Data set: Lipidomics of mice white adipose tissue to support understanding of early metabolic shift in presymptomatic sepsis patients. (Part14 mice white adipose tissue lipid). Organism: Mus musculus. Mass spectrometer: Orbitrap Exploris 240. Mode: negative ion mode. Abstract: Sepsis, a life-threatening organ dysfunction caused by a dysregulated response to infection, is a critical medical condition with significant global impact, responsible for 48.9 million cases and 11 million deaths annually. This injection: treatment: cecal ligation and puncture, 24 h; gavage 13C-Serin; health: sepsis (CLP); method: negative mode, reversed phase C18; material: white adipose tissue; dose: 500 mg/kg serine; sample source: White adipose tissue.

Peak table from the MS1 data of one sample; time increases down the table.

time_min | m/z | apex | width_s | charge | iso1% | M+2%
6.42 | 786.508 | 3.4e5 | 7 | 1 | 46 | -
6.42 | 653.329 | 1.6e5 | 7 | - | - | -
6.43 | 669.391 | 5.1e5 | 7 | 1 | 42 | 13
6.43 | 640.437 | 3.2e5 | 7 | 1 | 31 | -
6.44 | 685.310 | 4.5e5 | 7 | 1 | 39 | 96
6.44 | 695.339 | 1.8e5 | 7 | 1 | 64 | 71
6.45 | 659.362 | 8.9e5 | 7 | 1 | 41 | 38
6.45 | 219.845 | 6.5e5 | 22 | - | - | -
6.45 | 712.492 | 4.5e5 | 7 | 1 | 41 | 14
6.45 | 502.137 | 2.7e5 | 25 | - | - | -
6.45 | 689.305 | 1.7e5 | 7 | 1 | 41 | -
6.45 | 583.451 | 1.4e5 | 7 | 1 | 40 | -
6.46 | 221.842 | 4.9e5 | 18 | - | - | -
6.47 | 789.544 | 1.9e5 | 5 | 1 | 27 | -
6.47 | 255.822 | 1.6e5 | 16 | - | - | -
6.49 | 656.466 | 2.3e5 | 11 | - | - | -
6.49 | 512.166 | 2.2e5 | 21 | 1 | 25 | -
6.49 | 686.438 | 1.8e5 | 8 | 1 | 38 | -
6.49 | 550.183 | 1.6e5 | 8 | - | - | -
6.50 | 546.189 | 5.6e5 | 6 | 1 | 33 | 103
6.50 | 788.545 | 4.8e5 | 20 | - | - | -
6.50 | 229.874 | 3.0e5 | 58 | - | - | -
6.50 | 231.917 | 1.9e5 | 15 | - | - | -
6.50 | 708.492 | 1.5e5 | 6 | - | - | -
6.50 | 257.819 | 1.4e5 | 12 | - | - | -
6.51 | 869.554 | 3.5e5 | 6 | 1 | 45 | -
6.51 | 261.892 | 2.6e5 | 19 | - | - | -
6.51 | 874.455 | 1.5e5 | 5 | 1 | 40 | -
6.51 | 740.521 | 1.3e5 | 4 | - | - | -
6.52 | 863.163 | 5.1e5 | 6 | 1 | 84 | 67
6.52 | 812.483 | 2.3e5 | 17 | - | - | -
6.52 | 809.552 | 2.0e5 | 17 | - | - | -
6.52 | 341.049 | 1.6e5 | 16 | - | - | -
6.53 | 205.840 | 4.0e5 | 24 | - | - | -
6.53 | 932.150 | 1.7e5 | 3 | 1 | 72 | -
6.53 | 310.931 | 1.3e5 | 10 | - | - | -
6.53 | 657.470 | 1.3e5 | 9 | - | - | -
6.55 | 758.534 | 6.3e5 | 8 | - | - | -
6.55 | 876.576 | 3.6e5 | 8 | - | - | -
6.55 | 824.061 | 2.2e5 | 5 | - | - | -
6.55 | 209.834 | 2.1e5 | 10 | - | - | -
6.55 | 231.871 | 1.3e5 | 17 | - | - | -
6.56 | 842.146 | 6.0e5 | 5 | 1 | 67 | -
6.56 | 736.491 | 3.4e5 | 8 | - | - | -
6.56 | 868.047 | 2.6e5 | 3 | 1 | 84 | 90
6.57 | 808.036 | 9.4e5 | 5 | 1 | 63 | 107
6.57 | 897.549 | 6.2e5 | 7 | 1 | 57 | -
6.57 | 878.076 | 5.0e5 | 5 | 1 | 76 | -
6.57 | 826.099 | 4.6e5 | 5 | 1 | 70 | -
6.57 | 808.549 | 4.3e5 | 19 | - | - | -
6.57 | 816.071 | 3.4e5 | 4 | - | - | -
6.57 | 201.071 | 2.4e5 | 7 | - | - | -
6.58 | 773.068 | 7.7e5 | 5 | 1 | 51 | 75
6.58 | 720.497 | 7.2e5 | 6 | 1 | 42 | -
6.58 | 812.033 | 5.1e5 | 3 | - | - | -
6.58 | 789.579 | 4.8e5 | 5 | 1 | 64 | -
6.58 | 783.099 | 2.8e5 | 5 | - | - | -
6.58 | 661.109 | 2.7e5 | 6 | - | - | -
6.58 | 773.534 | 2.5e5 | 5 | - | - | -
6.58 | 372.901 | 1.4e5 | 12 | - | - | -
6.59 | 611.132 | 3.4e5 | 7 | - | - | -
6.59 | 567.089 | 3.4e5 | 4 | - | - | -
6.59 | 759.537 | 3.0e5 | 9 | - | - | -
6.59 | 733.174 | 2.9e5 | 7 | - | - | -
6.59 | 227.494 | 2.4e5 | 5 | - | - | -
6.59 | 794.553 | 1.4e5 | 5 | - | - | -
6.59 | 569.088 | 1.3e5 | 5 | - | - | -
6.60 | 203.074 | 4.6e5 | 6 | - | - | -
6.60 | 754.177 | 4.1e5 | 5 | - | - | -
6.60 | 732.518 | 3.8e5 | 8 | 1 | 63 | -
6.60 | 626.236 | 3.1e5 | 5 | - | - | -
6.60 | 628.234 | 3.0e5 | 5 | - | - | -
6.60 | 877.579 | 1.8e5 | 6 | - | - | -
6.61 | 838.560 | 3.1e5 | 7 | - | - | -
6.62 | 804.106 | 3.1e5 | 5 | - | - | -
6.62 | 936.519 | 2.7e5 | 5 | - | - | -
6.62 | 553.232 | 2.7e5 | 3 | - | - | -
6.62 | 636.265 | 1.6e5 | 5 | - | - | -
6.63 | 555.230 | 2.6e5 | 3 | - | - | -
6.63 | 852.505 | 2.0e5 | 5 | - | - | -
6.63 | 1066.477 | 1.6e5 | 4 | - | - | -
6.64 | 930.503 | 5.0e5 | 7 | 1 | 68 | -
6.64 | 803.553 | 3.4e5 | 8 | - | - | -
6.64 | 998.489 | 2.8e5 | 7 | 1 | 67 | -
6.64 | 789.547 | 2.2e5 | 8 | - | - | -
6.64 | 880.213 | 1.9e5 | 16 | - | - | -
6.64 | 686.475 | 1.7e5 | 7 | - | - | -
6.64 | 624.205 | 1.6e5 | 8 | - | - | -
6.65 | 680.472 | 3.2e5 | 5 | 1 | 47 | -
6.65 | 229.920 | 3.1e5 | 15 | - | - | -
6.65 | 817.534 | 2.3e5 | 7 | - | - | -
6.65 | 231.917 | 2.1e5 | 10 | - | - | -
6.65 | 592.193 | 1.9e5 | 9 | - | - | -
6.65 | 820.548 | 1.7e5 | 7 | - | - | -
6.65 | 240.059 | 1.4e5 | 22 | - | - | -
6.67 | 790.515 | 6.1e5 | 7 | 1 | 47 | 36
6.67 | 217.865 | 4.7e5 | 11 | - | - | -
6.67 | 629.474 | 3.2e5 | 5 | 1 | 36 | -
6.67 | 682.482 | 2.0e5 | 13 | - | - | -
6.67 | 590.197 | 2.0e5 | 10 | - | - | -
6.67 | 1005.520 | 1.5e5 | 5 | - | - | -
6.68 | 215.868 | 8.2e5 | 11 | - | - | -
6.68 | 241.946 | 3.7e5 | 9 | - | - | -
6.68 | 205.988 | 3.3e5 | 9 | - | - | -
6.68 | 352.853 | 2.4e5 | 3 | - | - | -
6.68 | 420.840 | 2.2e5 | 6 | - | - | -
6.68 | 544.193 | 2.2e5 | 9 | - | - | -
6.68 | 307.937 | 1.8e5 | 7 | - | - | -
6.68 | 991.471 | 1.8e5 | 7 | - | - | -
6.69 | 599.228 | 3.9e5 | 8 | - | - | -
6.69 | 712.453 | 3.7e5 | 7 | 1 | 47 | -
6.69 | 602.455 | 2.9e5 | 5 | 1 | 40 | -
6.69 | 569.195 | 2.7e5 | 8 | 1 | 40 | 59
6.69 | 554.222 | 2.6e5 | 7 | - | - | -
6.69 | 612.485 | 2.0e5 | 5 | - | - | -
6.69 | 440.889 | 1.8e5 | 8 | - | - | -
6.69 | 755.567 | 1.8e5 | 5 | 1 | 53 | -
6.69 | 544.350 | 1.5e5 | 5 | - | - | -
6.69 | 772.557 | 1.4e5 | 5 | - | - | -
6.69 | 372.901 | 1.4e5 | 7 | - | - | -
6.69 | 698.476 | 1.4e5 | 8 | 1 | 55 | -
6.69 | 953.123 | 1.3e5 | 8 | 1 | 92 | 89
6.70 | 590.333 | 6.6e5 | 8 | - | - | -
6.70 | 560.211 | 4.5e5 | 6 | 1 | 25 | -
6.70 | 575.357 | 3.8e5 | 6 | 1 | 31 | -
6.70 | 530.353 | 3.7e5 | 4 | - | - | -
6.70 | 931.678 | 3.7e5 | 7 | 1 | 58 | -
6.70 | 545.346 | 3.6e5 | 5 | 1 | 28 | -
6.70 | 603.225 | 3.5e5 | 8 | - | - | -
6.70 | 806.439 | 2.9e5 | 5 | 1 | 39 | -
6.70 | 563.334 | 2.5e5 | 9 | - | - | -
6.70 | 519.327 | 2.4e5 | 5 | 1 | 37 | -
6.70 | 574.360 | 1.8e5 | 5 | - | - | -
6.70 | 248.960 | 1.8e5 | 7 | - | - | -
6.70 | 597.304 | 1.7e5 | 9 | - | - | -
6.70 | 604.219 | 1.6e5 | 8 | - | - | -
6.70 | 505.351 | 1.3e5 | 5 | - | - | -
6.71 | 566.247 | 8.0e5 | 5 | 1 | 32 | 36
6.71 | 620.282 | 5.3e5 | 6 | 1 | 34 | -
6.71 | 887.671 | 4.3e5 | 4 | 1 | 77 | 26
6.71 | 265.148 | 3.7e5 | 7 | - | - | -
6.71 | 227.894 | 3.2e5 | 10 | - | - | -
6.71 | 242.943 | 3.0e5 | 8 | - | - | -
6.71 | 665.480 | 2.1e5 | 11 | 1 | 30 | -
6.71 | 774.423 | 2.0e5 | 7 | 1 | 48 | -
6.71 | 940.575 | 1.6e5 | 5 | 1 | 81 | 90
6.71 | 397.226 | 1.3e5 | 5 | - | - | -
6.72 | 514.275 | 7.9e5 | 6 | 1 | 38 | -
6.72 | 486.280 | 7.4e5 | 5 | 1 | 29 | -
6.72 | 530.270 | 6.5e5 | 5 | 1 | 31 | -
6.72 | 613.480 | 6.3e5 | 7 | 1 | 32 | 10
6.72 | 485.273 | 5.7e5 | 4 | - | - | -
6.72 | 609.257 | 4.7e5 | 7 | - | - | -
6.72 | 291.200 | 2.8e5 | 7 | - | - | -
6.72 | 239.903 | 2.6e5 | 50 | - | - | -
6.72 | 309.174 | 2.4e5 | 6 | - | - | -
6.72 | 624.305 | 2.2e5 | 7 | 1 | 40 | 30
6.72 | 563.228 | 2.0e5 | 4 | - | - | -
6.72 | 842.412 | 1.8e5 | 9 | - | - | -
6.72 | 293.179 | 1.8e5 | 7 | - | - | -
6.72 | 531.238 | 1.8e5 | 6 | 1 | 40 | 45
6.72 | 337.205 | 1.6e5 | 5 | - | - | -
6.72 | 529.279 | 1.6e5 | 6 | - | - | -
6.72 | 619.286 | 1.4e5 | 6 | - | - | -
6.73 | 586.461 | 9.4e5 | 6 | 1 | 36 | 29
6.73 | 339.200 | 6.9e5 | 6 | 1 | 20 | -
6.73 | 596.489 | 6.5e5 | 7 | 1 | 40 | -
6.73 | 297.153 | 5.9e5 | 7 | 1 | 19 | -
6.73 | 277.184 | 3.5e5 | 6 | 1 | 18 | -
6.73 | 778.444 | 2.1e5 | 8 | 1 | 70 | -
6.73 | 686.549 | 1.9e5 | 4 | - | - | -
6.73 | 353.200 | 1.8e5 | 7 | - | - | -
6.73 | 552.181 | 1.3e5 | 7 | - | - | -
6.74 | 664.477 | 5.0e5 | 10 | - | - | -
6.74 | 343.994 | 2.5e5 | 9 | - | - | -
6.74 | 843.413 | 2.2e5 | 7 | 1 | 65 | 28
6.74 | 833.383 | 2.1e5 | 5 | 1 | 53 | 50
6.74 | 305.216 | 1.7e5 | 6 | - | - | -
6.74 | 550.484 | 1.4e5 | 7 | 1 | 49 | -
6.74 | 808.463 | 1.3e5 | 7 | 1 | 77 | 35
6.74 | 960.414 | 1.3e5 | 6 | - | - | -
6.75 | 885.550 | 7.8e5 | 7 | 1 | 49 | 16
6.75 | 856.455 | 6.9e5 | 6 | 1 | 47 | 13
6.75 | 828.462 | 4.1e5 | 6 | 1 | 46 | 82
6.75 | 954.398 | 2.1e5 | 7 | 1 | 37 | -
6.75 | 898.442 | 1.5e5 | 6 | 1 | 69 | -
6.76 | 824.439 | 7.9e5 | 8 | 1 | 48 | 15
6.76 | 737.536 | 4.1e5 | 7 | 1 | 41 | 45
6.76 | 892.427 | 3.8e5 | 7 | 1 | 64 | 21
6.76 | 512.166 | 2.6e5 | 35 | - | - | -
6.76 | 764.557 | 2.1e5 | 7 | 1 | 45 | -
6.76 | 894.548 | 1.9e5 | 10 | 1 | 57 | -
6.76 | 830.386 | 1.6e5 | 5 | 1 | 55 | 50
6.76 | 792.448 | 1.3e5 | 9 | 1 | 76 | -
6.76 | 1022.384 | 1.3e5 | 7 | 1 | 49 | -
6.76 | 953.395 | 1.3e5 | 8 | - | - | -
6.77 | 840.413 | 3.0e5 | 7 | 1 | 46 | -
6.77 | 839.406 | 2.8e5 | 6 | - | - | -
6.77 | 1389.970 | 2.3e5 | 5 | 1 | 71 | 29
6.77 | 861.541 | 2.0e5 | 9 | - | - | -
6.77 | 945.511 | 1.9e5 | 9 | - | - | -
6.77 | 883.539 | 1.8e5 | 8 | - | - | -
6.77 | 908.399 | 1.3e5 | 5 | 1 | 49 | -
6.79 | 939.160 | 6.7e5 | 7 | 1 | 69 | 68
6.79 | 1397.049 | 3.4e5 | 6 | 1 | 83 | 42
6.79 | 892.488 | 2.3e5 | 7 | 1 | 67 | 22
6.79 | 752.439 | 1.5e5 | 7 | - | - | -
6.80 | 817.157 | 8.5e5 | 7 | 1 | 66 | 60
6.80 | 815.553 | 7.2e5 | 9 | 1 | 47 | 10
6.80 | 877.523 | 4.5e5 | 7 | 1 | 50 | 12
6.80 | 627.369 | 2.0e5 | 9 | 1 | 40 | -
6.80 | 636.263 | 1.8e5 | 9 | 1 | 38 | 59
6.80 | 676.477 | 1.4e5 | 5 | 1 | 33 | -
6.81 | 727.107 | 4.5e5 | 7 | 1 | 73 | 49
6.81 | 794.555 | 2.1e5 | 8 | 1 | 55 | -
6.81 | 799.527 | 1.5e5 | 8 | - | - | -
6.82 | 712.491 | 3.5e5 | 9 | 1 | 43 | 18
6.85 | 902.522 | 1.5e5 | 7 | 1 | 49 | -
6.85 | 908.518 | 1.4e5 | 7 | - | - | -
6.85 | 555.407 | 1.4e5 | 9 | - | - | -
6.86 | 918.547 | 9.0e5 | 7 | 1 | 57 | 23
6.86 | 738.507 | 6.3e5 | 7 | 1 | 44 | -
6.86 | 840.530 | 3.3e5 | 8 | 1 | 57 | 45
6.86 | 808.549 | 2.8e5 | 13 | 1 | 43 | -
6.86 | 836.581 | 1.4e5 | 20 | - | - | -
6.86 | 628.231 | 1.4e5 | 9 | - | - | -
6.87 | 980.517 | 5.2e5 | 8 | 1 | 58 | 22
6.87 | 805.104 | 3.8e5 | 8 | 1 | 42 | 26
6.87 | 867.550 | 1.7e5 | 9 | - | - | -
6.87 | 934.522 | 1.4e5 | 9 | 1 | 59 | 35
6.87 | 1041.486 | 1.3e5 | 8 | 1 | 66 | -
6.88 | 1048.505 | 2.3e5 | 8 | 1 | 62 | 25
6.88 | 986.534 | 1.9e5 | 8 | 1 | 74 | 33
6.88 | 1110.476 | 1.3e5 | 6 | 1 | 49 | -
6.89 | 810.565 | 7.5e5 | 18 | 1 | 50 | 13
6.89 | 803.104 | 4.5e5 | 10 | - | - | -
6.89 | 804.106 | 3.9e5 | 9 | - | - | -
6.89 | 765.576 | 2.6e5 | 7 | 1 | 45 | 12
6.91 | 814.560 | 1.7e5 | 13 | - | - | -
6.91 | 771.516 | 1.6e5 | 9 | - | - | -
6.92 | 763.510 | 2.0e5 | 9 | 1 | 34 | -
6.93 | 352.853 | 2.0e5 | 3 | - | - | -
6.94 | 770.512 | 3.4e5 | 9 | - | - | -
6.94 | 818.515 | 2.1e5 | 9 | 1 | 50 | 16
6.95 | 746.511 | 6.1e5 | 8 | 1 | 43 | 14
6.95 | 732.495 | 4.3e5 | 10 | 1 | 53 | -
6.95 | 207.837 | 3.1e5 | 18 | - | - | -
6.96 | 210.950 | 7.3e5 | 37 | - | - | -
6.96 | 205.840 | 2.9e5 | 17 | - | - | -
6.96 | 271.921 | 1.9e5 | 20 | - | - | -
6.97 | 911.562 | 3.3e5 | 14 | 1 | 55 | 19
6.97 | 299.002 | 2.9e5 | 32 | - | - | -
6.98 | 502.138 | 2.7e5 | 20 | 1 | 28 | -
6.99 | 261.892 | 1.9e5 | 18 | - | - | -
7.00 | 885.549 | 3.9e5 | 9 | 1 | 53 | 17
7.00 | 944.563 | 2.7e5 | 13 | 1 | 61 | 23
7.00 | 788.484 | 2.4e5 | 13 | 1 | 56 | 14
7.00 | 1006.534 | 1.7e5 | 12 | 1 | 57 | -
7.02 | 664.332 | 1.8e5 | 7 | 1 | 36 | 62
7.02 | 504.135 | 1.7e5 | 19 | 1 | 36 | -
7.02 | 231.918 | 1.6e5 | 18 | - | - | -
7.03 | 850.454 | 1.9e5 | 16 | 1 | 49 | -
7.03 | 682.481 | 1.6e5 | 10 | 1 | 51 | -
7.03 | 698.294 | 1.4e5 | 6 | 1 | 27 | 59
7.03 | 263.889 | 1.3e5 | 18 | - | - | -
7.04 | 760.550 | 6.2e5 | 24 | 1 | 46 | -
7.05 | 820.570 | 1.6e5 | 13 | 1 | 46 | -
7.08 | 221.842 | 4.4e5 | 17 | - | - | -
7.08 | 696.496 | 2.6e5 | 8 | 1 | 41 | -
7.08 | 734.294 | 1.6e5 | 7 | 1 | 41 | 98
7.08 | 494.106 | 1.4e5 | 16 | 1 | 33 | 43
7.09 | 219.845 | 6.2e5 | 17 | - | - | -
7.09 | 746.535 | 1.8e5 | 5 | - | - | -
7.09 | 492.109 | 1.5e5 | 16 | - | - | -
7.10 | 255.822 | 1.3e5 | 14 | - | - | -
7.11 | 856.513 | 1.4e5 | 8 | 1 | 56 | 31
7.11 | 722.535 | 1.4e5 | 8 | 1 | 49 | -
7.14 | 773.581 | 1.6e5 | 8 | 1 | 53 | -
7.14 | 902.591 | 1.5e5 | 9 | 1 | 70 | -
7.14 | 800.439 | 1.3e5 | 8 | 1 | 42 | -
7.15 | 738.468 | 1.9e5 | 10 | 1 | 44 | -
7.15 | 786.564 | 1.3e5 | 25 | - | - | -
7.16 | 632.466 | 2.4e5 | 10 | 1 | 48 | -
7.16 | 784.550 | 1.7e5 | 18 | 1 | 64 | -
7.17 | 346.018 | 1.8e5 | 79 | - | - | -
7.17 | 896.089 | 1.6e5 | 7 | 1 | 61 | 98
7.18 | 644.466 | 7.7e5 | 9 | 1 | 36 | 12
7.18 | 908.116 | 4.7e5 | 7 | - | - | -
7.18 | 796.549 | 3.4e5 | 8 | 1 | 48 | 20
7.19 | 586.461 | 2.4e5 | 9 | 1 | 39 | -
7.19 | 890.524 | 2.1e5 | 8 | 1 | 65 | 36
7.19 | 794.537 | 1.5e5 | 10 | - | - | -
7.20 | 596.489 | 8.0e5 | 8 | 1 | 44 | -
7.20 | 720.222 | 7.0e5 | 7 | 1 | 56 | 54
7.20 | 887.193 | 5.8e5 | 7 | 1 | 72 | 56
7.20 | 1036.460 | 2.7e5 | 9 | - | - | -
7.20 | 1104.448 | 1.4e5 | 10 | 1 | 47 | -
7.21 | 916.147 | 6.8e5 | 6 | 1 | 68 | 59
7.21 | 909.116 | 2.5e5 | 7 | 1 | 54 | 27
7.21 | 863.162 | 2.2e5 | 7 | 1 | 74 | 63
7.21 | 716.521 | 1.7e5 | 6 | 1 | 56 | -
7.21 | 1453.045 | 1.4e5 | 7 | 1 | 45 | -
7.22 | 766.515 | 6.9e5 | 10 | 1 | 59 | 42
7.22 | 974.489 | 5.7e5 | 10 | - | - | -
7.22 | 906.118 | 5.4e5 | 7 | 1 | 62 | -
7.22 | 912.518 | 4.4e5 | 10 | 1 | 55 | 17
7.22 | 664.477 | 4.0e5 | 9 | 1 | 44 | -
7.22 | 981.522 | 3.3e5 | 9 | 1 | 46 | -
7.22 | 661.377 | 2.7e5 | 7 | 1 | 48 | -
7.22 | 550.484 | 2.5e5 | 7 | 1 | 46 | 11
7.22 | 860.504 | 2.4e5 | 10 | 1 | 63 | 27
7.22 | 701.297 | 2.3e5 | 7 | 1 | 57 | 38
7.22 | 1035.457 | 2.2e5 | 10 | - | - | -
7.22 | 708.497 | 2.1e5 | 8 | - | - | -
7.23 | 671.407 | 3.3e5 | 6 | 1 | 29 | -
7.23 | 967.471 | 3.3e5 | 8 | 1 | 44 | -
7.23 | 793.534 | 3.1e5 | 10 | - | - | -
7.23 | 817.158 | 3.0e5 | 7 | 1 | 80 | 60
7.23 | 922.475 | 1.8e5 | 9 | 1 | 76 | 88
7.23 | 896.477 | 1.8e5 | 9 | 1 | 57 | -
7.24 | 526.484 | 5.9e5 | 7 | 1 | 36 | 8
7.24 | 828.506 | 3.7e5 | 9 | 1 | 48 | -
7.24 | 893.155 | 3.0e5 | 9 | 1 | 82 | 84
7.24 | 1042.477 | 1.7e5 | 11 | 1 | 68 | -
7.24 | 769.517 | 1.3e5 | 8 | - | - | -
7.25 | 562.461 | 6.0e5 | 8 | 1 | 39 | 31
7.25 | 727.107 | 1.7e5 | 7 | - | - | -
7.27 | 554.479 | 5.3e5 | 7 | - | - | -
7.27 | 975.493 | 3.0e5 | 10 | - | - | -
7.27 | 815.564 | 2.0e5 | 12 | 1 | 27 | -
7.27 | 990.463 | 1.4e5 | 9 | - | - | -
7.28 | 589.480 | 2.8e5 | 9 | 1 | 50 | -
7.28 | 622.466 | 2.2e5 | 7 | 1 | 55 | -
7.30 | 862.555 | 2.3e5 | 8 | 1 | 37 | -
7.30 | 555.482 | 1.6e5 | 8 | 1 | 29 | -
7.31 | 814.560 | 3.4e5 | 13 | - | - | -
7.31 | 1083.495 | 1.5e5 | 7 | 1 | 62 | -
7.32 | 953.536 | 6.9e5 | 7 | 1 | 56 | 19
7.32 | 1015.507 | 4.1e5 | 7 | 1 | 54 | -
7.32 | 297.047 | 2.2e5 | 23 | 1 | 20 | 23
7.32 | 1021.521 | 1.3e5 | 8 | 1 | 63 | -
7.33 | 861.552 | 3.5e5 | 8 | - | - | -
7.33 | 962.534 | 2.7e5 | 10 | 1 | 59 | -
7.34 | 738.507 | 7.8e5 | 12 | 1 | 43 | -
7.34 | 491.359 | 2.6e5 | 52 | 1 | 44 | -
7.34 | 203.087 | 2.6e5 | 35 | - | - | -
7.34 | 1086.475 | 1.6e5 | 10 | 1 | 63 | -
7.35 | 956.517 | 8.1e5 | 10 | 1 | 54 | 19
7.35 | 666.493 | 3.3e5 | 7 | 1 | 48 | -
7.35 | 843.549 | 2.5e5 | 8 | - | - | -
7.35 | 818.530 | 2.1e5 | 8 | 1 | 47 | -
7.35 | 831.497 | 1.8e5 | 8 | 1 | 35 | -
7.35 | 588.477 | 1.4e5 | 5 | - | - | -
7.36 | 598.505 | 4.7e5 | 7 | 1 | 34 | 11
7.36 | 878.523 | 2.6e5 | 8 | 1 | 49 | -
7.36 | 231.932 | 2.3e5 | 76 | - | - | -
7.36 | 910.522 | 1.9e5 | 10 | - | - | -
7.36 | 1031.538 | 1.9e5 | 9 | 1 | 55 | -
7.36 | 884.518 | 1.8e5 | 8 | - | - | -
7.36 | 1025.509 | 1.6e5 | 10 | - | - | -
7.37 | 892.464 | 1.8e5 | 9 | 1 | 67 | 33
7.37 | 940.540 | 1.7e5 | 10 | 1 | 63 | -
7.39 | 816.530 | 5.5e5 | 8 | 1 | 45 | -
7.39 | 972.492 | 1.4e5 | 8 | - | - | -
7.40 | 830.494 | 3.0e5 | 9 | - | - | -
7.40 | 1017.484 | 2.2e5 | 9 | 1 | 60 | 24
7.40 | 601.479 | 1.5e5 | 7 | 1 | 41 | -
7.40 | 1085.476 | 1.5e5 | 10 | - | - | -
7.41 | 652.477 | 6.6e5 | 8 | 1 | 33 | -
7.41 | 1024.503 | 3.2e5 | 9 | - | - | -
7.41 | 911.569 | 3.0e5 | 8 | 1 | 62 | -
7.41 | 826.642 | 1.7e5 | 8 | - | - | -
7.41 | 1452.043 | 1.6e5 | 5 | 1 | 87 | -
7.42 | 683.406 | 1.9e5 | 7 | - | - | -
7.42 | 800.438 | 1.3e5 | 13 | 1 | 43 | -
7.43 | 538.484 | 3.2e5 | 8 | 1 | 40 | -
7.43 | 738.468 | 1.8e5 | 14 | - | - | -
7.44 | 761.516 | 6.0e5 | 11 | - | - | -
7.44 | 574.460 | 3.2e5 | 8 | 1 | 43 | -
7.45 | 802.460 | 1.7e5 | 10 | 1 | 50 | -
7.45 | 948.489 | 1.4e5 | 12 | - | - | -
7.46 | 352.853 | 1.9e5 | 5 | - | - | -
7.46 | 673.377 | 1.7e5 | 7 | - | - | -
7.47 | 802.658 | 1.6e5 | 8 | 1 | 47 | -
7.49 | 746.512 | 7.0e5 | 12 | - | - | -
7.49 | 632.466 | 2.6e5 | 8 | 1 | 33 | -
7.49 | 784.549 | 1.9e5 | 10 | 1 | 44 | -
7.52 | 708.497 | 7.2e5 | 10 | 1 | 40 | 12
7.53 | 798.565 | 1.3e5 | 9 | - | - | -
7.56 | 932.105 | 9.3e5 | 7 | 1 | 82 | 60
7.56 | 947.181 | 7.0e5 | 7 | 1 | 79 | 71
7.56 | 815.178 | 6.1e5 | 8 | 1 | 82 | -
7.56 | 896.187 | 4.6e5 | 6 | 1 | 70 | 73
7.56 | 904.154 | 2.1e5 | 5 | 1 | 81 | 45
7.56 | 962.079 | 1.4e5 | 6 | 1 | 95 | 73
7.57 | 869.165 | 9.4e5 | 7 | 1 | 79 | 88
7.57 | 844.531 | 3.8e5 | 9 | - | - | -
7.57 | 903.154 | 2.1e5 | 7 | - | - | -
7.57 | 953.122 | 2.1e5 | 8 | 1 | 90 | 75
7.57 | 842.546 | 2.0e5 | 12 | - | - | -
